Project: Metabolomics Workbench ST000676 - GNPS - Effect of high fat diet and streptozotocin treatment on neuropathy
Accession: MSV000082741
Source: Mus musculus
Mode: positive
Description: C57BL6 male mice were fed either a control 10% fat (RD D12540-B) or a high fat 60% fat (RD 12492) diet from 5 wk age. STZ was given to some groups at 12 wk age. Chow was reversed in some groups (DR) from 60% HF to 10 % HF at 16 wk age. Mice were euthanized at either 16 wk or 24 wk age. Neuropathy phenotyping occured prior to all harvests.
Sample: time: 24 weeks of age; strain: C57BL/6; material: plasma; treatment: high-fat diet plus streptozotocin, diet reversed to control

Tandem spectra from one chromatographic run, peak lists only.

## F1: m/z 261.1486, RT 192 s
strong (>30%): 98.9771 159.9978
medium (5-30%): 81.0715 99.9795 131.0880 141.0028 201.0596

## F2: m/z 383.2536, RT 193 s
strong (>30%): 323.2250 383.2539
medium (5-30%): 301.1387
weak (<5%): 324.2277

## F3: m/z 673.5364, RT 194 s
strong (>30%): 329.2427 673.5363
medium (5-30%): 367.2807 389.2655

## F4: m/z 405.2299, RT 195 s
strong (>30%): 323.2246 405.2290
medium (5-30%): 364.2509
weak (<5%): 341.2370 345.2167

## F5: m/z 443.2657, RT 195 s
strong (>30%): 309.2103 323.2254 383.2479
medium (5-30%): 341.2362
weak (<5%): 324.2284 327.2236 341.2513

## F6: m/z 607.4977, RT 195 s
strong (>30%): 301.1403 323.2257 329.2421 607.4985
medium (5-30%): 341.2393

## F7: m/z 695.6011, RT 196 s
strong (>30%): 351.3089 695.5999
medium (5-30%): 580.5374
weak (<5%): 350.3083

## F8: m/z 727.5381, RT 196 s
strong (>30%): 667.5204
medium (5-30%): 309.2101 383.2525 443.2701
weak (<5%): 607.4988

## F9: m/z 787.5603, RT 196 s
strong (>30%): 443.2664 787.5621
medium (5-30%): 309.2117 635.4982 667.5302 727.5402
weak (<5%): 383.2484 397.2927 401.2652 653.4844 653.5151 727.4507

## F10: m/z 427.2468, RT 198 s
strong (>30%): 105.0294 307.2476 341.1365 367.2802 371.1991 383.1815
medium (5-30%): 149.0192 159.0184 175.0450 308.2458 323.2221 325.2310 338.3457 353.2508 356.2705 368.2718 386.2219 392.3608 409.2661 409.2886 410.1974 410.3648

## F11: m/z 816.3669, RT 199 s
strong (>30%): 799.3350 816.3600
medium (5-30%): 535.2356 665.2600

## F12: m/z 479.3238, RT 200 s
strong (>30%): 88.1130 479.3229
medium (5-30%): 59.0629 89.1160
weak (<5%): 89.0809 391.2861

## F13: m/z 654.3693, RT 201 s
strong (>30%): 637.3292
medium (5-30%): 581.2708
weak (<5%): 353.1880

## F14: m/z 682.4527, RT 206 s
strong (>30%): 682.4507
medium (5-30%): 59.0631 531.2730 637.3407 665.3435
weak (<5%): 119.0849 133.0622 237.1574 279.1270 307.1179 397.2005 411.1804 413.1873 429.2029 545.2667 581.2758 581.2912 600.3981 608.2612 622.1765 665.5025 680.3088

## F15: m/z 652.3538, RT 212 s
strong (>30%): 652.3531
medium (5-30%): 88.1133
weak (<5%): 121.0956 128.9529 149.0212 221.1923 261.1059 261.1233 262.1110 433.1532 589.9735 608.1837 617.3882 617.4303 635.2885 635.3759

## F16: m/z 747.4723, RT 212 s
strong (>30%): 506.1925 562.2561 618.3181 674.3834 747.4705
medium (5-30%): 276.1003 438.1924 685.8255 730.4478
weak (<5%): 177.0855 178.0944 294.1098 400.1548 544.2531 600.2910 600.3105

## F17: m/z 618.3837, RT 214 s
strong (>30%): 618.3768
medium (5-30%): 88.1130
weak (<5%): 411.3263 455.3353 455.3484 500.1517 531.2856 545.1630 558.1617 559.1656 601.2982 601.3843 616.2163 616.4091

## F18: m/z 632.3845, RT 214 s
strong (>30%): 632.3843
medium (5-30%): 102.1268 597.4442
weak (<5%): 219.1808 220.1879 414.2754 425.3218 469.3574 508.8768 533.2957 542.1525 570.1678 572.1487 572.1876 588.1534 597.3902 597.4799 614.1655 614.4640 615.1639 615.2007 615.3362

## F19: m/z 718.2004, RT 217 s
strong (>30%): 616.1761
medium (5-30%): 184.0725 718.2018

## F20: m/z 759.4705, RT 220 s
strong (>30%): 219.1731 524.2765 759.4680
medium (5-30%): 217.1584 468.2137 630.3196 686.3816 742.4391
weak (<5%): 163.1117 184.0717 220.0974 260.1652 306.1089 346.1771 564.3422

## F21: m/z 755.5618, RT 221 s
strong (>30%): 480.2776 498.2888 738.5327 755.5588
medium (5-30%): 337.2522 355.2637 462.2657
weak (<5%): 126.0217

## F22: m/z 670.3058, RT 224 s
strong (>30%): 653.2819
medium (5-30%): 541.1586 597.2166 653.3622 670.3103

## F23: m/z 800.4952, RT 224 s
strong (>30%): 391.2852 392.2879 393.2910 800.4969
medium (5-30%): 133.0640 149.0216 150.0270 167.0339 279.1565 665.2714 666.2691 782.3383
weak (<5%): 59.0629 113.1320 262.1511 280.1630 409.3142 410.3120 782.3088

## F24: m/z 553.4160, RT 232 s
strong (>30%): 553.4213
medium (5-30%): 59.0626
weak (<5%): 163.1222 284.1687 301.1429 413.2569 471.2439 477.2315 493.3532 495.2337 517.4196 535.5172 536.2848 551.6702

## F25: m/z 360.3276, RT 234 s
strong (>30%): 301.1362 360.3257
medium (5-30%): 105.0703 163.0743 343.1553
weak (<5%): 88.1135 105.0337 122.0952 128.9518 174.9769 196.9450 214.9536 253.9245 268.2968 277.9637 297.9112 325.2034 325.2226 342.3121 343.1002 343.2172

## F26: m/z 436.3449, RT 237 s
strong (>30%): 149.0220 391.2845 436.3436
medium (5-30%): 167.0330 279.1577 377.1268 419.3121
weak (<5%): 71.0867 113.1324 261.0423 395.0986 419.3687

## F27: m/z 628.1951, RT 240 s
strong (>30%): 355.0706 371.1021 628.1976
medium (5-30%): 223.0639 266.9989 281.0509 297.0803 341.0182 350.3403 429.0880 445.1222 593.1592 611.1591 611.3098
weak (<5%): 207.0314 241.0752 389.1135 611.1809 611.2864

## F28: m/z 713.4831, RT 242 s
strong (>30%): 528.2706 713.4849
medium (5-30%): 163.1107 219.1738 472.2073
weak (<5%): 301.1408 416.1429 435.3408 584.3373 669.2021

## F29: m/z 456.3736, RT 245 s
strong (>30%): 333.3146 351.3260 415.2733 439.3427 456.3689
medium (5-30%): 315.3063 317.3222 361.3105 379.3209 395.3516 414.2678 421.3341
weak (<5%): 127.0760 335.3326

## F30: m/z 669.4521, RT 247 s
strong (>30%): 219.1738 596.3708
medium (5-30%): 59.0631 279.0943
weak (<5%): 413.2723 616.1844 652.3737

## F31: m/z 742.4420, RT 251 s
strong (>30%): 742.4449
medium (5-30%): 219.1729 306.1075 524.2703
weak (<5%): 220.0965 220.1661 263.1023 306.1413 468.2117 468.2306 524.2943 638.1609 638.1863 660.1528

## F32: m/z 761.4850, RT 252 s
strong (>30%): 219.1736 761.4863
medium (5-30%): 744.4518
weak (<5%): 184.0717 194.1136 195.1188 371.2563 525.2974 614.1796 632.3264 744.4147

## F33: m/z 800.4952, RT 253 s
strong (>30%): 391.2831 392.2892 393.2912 800.4979
medium (5-30%): 149.0229 167.0357 413.2676 782.5739
weak (<5%): 59.0635 113.1325 150.0262 184.0715 261.1490 262.1471 279.1544 280.1588 281.1694 409.3299 410.3299 414.2745 782.6139

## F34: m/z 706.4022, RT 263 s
strong (>30%): 88.1123 301.1403 413.2666 427.2899 428.2858 646.1701
medium (5-30%): 184.0729 302.1462 316.1907 316.2146 428.2600 433.0731 522.8511 572.2546 591.4915 644.8591 646.1979 655.1577 661.9634 689.4026 689.4383 689.5453

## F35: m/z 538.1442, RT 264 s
strong (>30%): 207.0325 223.0633 281.0496 521.1168 538.1428
medium (5-30%): 297.0800 299.0635 503.1052
weak (<5%): 225.0417 397.3676

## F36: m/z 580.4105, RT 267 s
strong (>30%): 301.1405 302.1437
medium (5-30%): 215.1286 309.2172 383.3688
weak (<5%): 307.2272

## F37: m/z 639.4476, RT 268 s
strong (>30%): 219.1734 622.3167 639.4492
medium (5-30%): 301.1387 302.1447 577.1462 597.2976 622.4026 622.4372
weak (<5%): 361.0930 361.2358 413.2709 510.1852 577.1968 577.8887 579.3082 583.2398 597.3221

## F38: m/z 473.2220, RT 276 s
strong (>30%): 417.1598 473.2222
medium (5-30%): 147.0205 165.0311 210.9919 229.0028 305.0351 361.0976
weak (<5%): 147.1171

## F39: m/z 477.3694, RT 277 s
strong (>30%): 335.1774 361.0974 417.1608
medium (5-30%): 215.1428 223.0518 271.2057 279.1145 305.0343
weak (<5%): 213.1642 243.1741

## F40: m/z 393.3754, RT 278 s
strong (>30%): 149.0226 150.0264 151.0277
medium (5-30%): 71.0874 109.0994 167.0336 168.0374 169.0374 280.1610 281.1604
weak (<5%): 57.0728 67.0561 114.1360

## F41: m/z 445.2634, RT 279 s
strong (>30%): 427.2517
medium (5-30%): 164.9872 178.9984 247.0605 428.3633
weak (<5%): 185.1135 427.3906

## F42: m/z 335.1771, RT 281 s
strong (>30%): 335.1778
medium (5-30%): 175.0326 243.1703 255.1764 256.9648 271.2042 279.1082 283.1530
weak (<5%): 69.0723 128.9572 149.0237 215.1376 228.1450 228.1620 278.1840 279.1300

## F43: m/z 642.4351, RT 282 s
strong (>30%): 625.3234
medium (5-30%): 512.1971 513.1979 569.2596
weak (<5%): 568.2597 624.3207 625.4085 642.4415

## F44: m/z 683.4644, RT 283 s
strong (>30%): 623.3174
medium (5-30%): 510.1879 511.1910 566.2523 567.2545 622.3125
weak (<5%): 621.3124

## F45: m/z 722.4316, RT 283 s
strong (>30%): 621.3099 722.4210
medium (5-30%): 102.1285 509.1853 565.2441

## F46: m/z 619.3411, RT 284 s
strong (>30%): 560.1606 565.2519 602.3469
medium (5-30%): 431.1264 509.1771

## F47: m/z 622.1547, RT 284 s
strong (>30%): 454.1270 509.1860 510.1889 566.2510
medium (5-30%): 215.1428 216.1463 223.0521 224.0551 271.2061 272.2095 279.1148 280.1184 335.1777 336.1814 397.0609 398.0642 433.1550 434.1575 453.1231 565.2487
weak (<5%): 241.0634 620.3292

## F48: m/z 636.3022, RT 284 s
strong (>30%): 509.1778 510.2157 619.3232 621.3119
medium (5-30%): 184.0818 219.1761 509.1436 510.1837 565.2346 619.4727 621.2839 622.2862 622.3168
weak (<5%): 621.3406

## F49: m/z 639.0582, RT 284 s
strong (>30%): 566.2501 622.3129
medium (5-30%): 223.0516 271.2057 272.2094 279.1144 280.1180 335.1773 336.1811 453.1222 454.1266 509.1841 510.1880 565.2476 621.3094
weak (<5%): 224.0551 623.9485

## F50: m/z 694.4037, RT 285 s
strong (>30%): 694.3999
medium (5-30%): 74.0981 579.5351 621.3123

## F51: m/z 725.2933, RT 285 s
strong (>30%): 643.2919 725.2916
medium (5-30%): 623.3181 624.3191
weak (<5%): 684.2370

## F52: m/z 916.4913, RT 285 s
strong (>30%): 621.3094 638.3379
medium (5-30%): 509.1852 565.2392 916.4943

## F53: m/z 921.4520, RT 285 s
strong (>30%): 643.2911 921.4417
medium (5-30%): 301.1405

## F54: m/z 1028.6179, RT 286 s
strong (>30%): 621.3096 638.3376
medium (5-30%): 565.2457 1028.6129
weak (<5%): 509.1888

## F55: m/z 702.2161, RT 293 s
strong (>30%): 355.0685 371.1005 643.2930 702.2198
medium (5-30%): 223.0623 267.0009 281.0505 341.0178 429.0892 445.1215 667.1714
weak (<5%): 184.0733 297.0804 315.0998 424.3449 463.1302 644.2741 644.2933 644.3217

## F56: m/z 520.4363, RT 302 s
strong (>30%): 88.1131 503.3028 520.4355
medium (5-30%): 102.1286 133.0887 502.3296 503.3582
weak (<5%): 128.9511 130.1087 184.0756 461.0730 485.4083

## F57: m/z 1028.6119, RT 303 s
strong (>30%): 621.3108 638.3383
medium (5-30%): 565.2502 1028.6133
weak (<5%): 391.2806

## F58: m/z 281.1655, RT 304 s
strong (>30%): 149.0227 150.0267 151.0283 281.1670
medium (5-30%): 206.0892 207.0908
weak (<5%): 121.0273 122.0309 123.0339 205.0818

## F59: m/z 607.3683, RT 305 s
strong (>30%): 590.4825 607.3691
medium (5-30%): 334.2331 334.2467 352.2506 366.2695 572.4735
weak (<5%): 348.2638

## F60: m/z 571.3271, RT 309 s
strong (>30%): 515.2699 571.3279
medium (5-30%): 223.0553 413.2662 459.2021
weak (<5%): 128.9550 215.1381 237.1629 241.0570 271.2099 279.1156 280.2438 293.2151 297.1197 301.1432 303.2107 321.1337 536.4216 554.5009

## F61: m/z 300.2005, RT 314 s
strong (>30%): 247.2350 265.2554 283.1715 283.1892 283.2203 283.2632
medium (5-30%): 88.1101 109.0957 130.9333 186.9984 197.9524 199.1503 214.9530 239.9939 240.0138 243.0694 247.1649 265.1721 265.1974 265.2190 283.3071 300.2002

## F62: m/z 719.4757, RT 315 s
strong (>30%): 184.0723 219.1745 617.1808 702.4521 719.4758
medium (5-30%): 441.3036 496.2793 616.1693 616.1896 646.3900
weak (<5%): 329.1559

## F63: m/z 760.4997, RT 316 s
strong (>30%): 184.0721 760.4999
medium (5-30%): 309.3015 370.3161 481.4169 698.4763 702.5636 725.5227 743.5620
weak (<5%): 308.2920 716.5104 743.5438
